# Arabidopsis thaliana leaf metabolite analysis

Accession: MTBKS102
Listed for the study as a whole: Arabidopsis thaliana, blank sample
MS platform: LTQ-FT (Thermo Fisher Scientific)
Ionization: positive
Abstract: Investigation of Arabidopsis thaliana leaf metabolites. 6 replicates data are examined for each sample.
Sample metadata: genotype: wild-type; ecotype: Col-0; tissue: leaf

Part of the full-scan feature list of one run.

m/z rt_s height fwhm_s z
379.038 540 1.3e4 10 -
611.287 540 7.6e3 12 -
309.991 543 5.2e3 8 -
364.065 545 2.0e4 3 -
1141.657 545 1.3e4 16 -
311.995 546 2.1e4 6 -
310.000 546 1.3e4 8 -
1124.726 548 6.8e3 6 -
609.264 552 7.4e3 25 -
376.031 552 5.4e3 7 -
376.041 553 9.5e3 7 -
378.039 553 8.0e3 20 -
249.206 554 1.9e4 19 -
271.188 555 1.2e4 42 -
379.038 557 1.4e4 9 -
308.003 557 1.3e4 36 -
424.106 558 1.1e4 19 -
1125.684 562 3.8e4 26 1
311.994 562 1.9e4 9 -
810.889 562 5.5e3 8 -
1123.622 563 9.5e3 48 1
424.093 563 4.1e3 20 -
309.999 566 2.8e4 6 -
810.386 567 6.5e3 21 -
811.921 568 9.7e3 10 -
935.033 569 1.2e4 8 -
476.002 570 2.3e4 7 -
951.005 570 1.6e4 9 -
861.150 571 2.8e4 11 1
892.131 572 3.7e4 8 -
875.104 572 3.5e4 7 1
946.050 572 3.4e4 9 1
249.206 572 2.2e4 6 -
899.063 572 2.1e4 10 -
913.067 572 1.9e4 7 -
380.081 572 1.3e4 8 -
939.165 572 1.1e4 9 -
482.020 572 9.6e3 9 -
897.086 573 3.1e4 7 -
1119.726 573 2.3e4 44 1
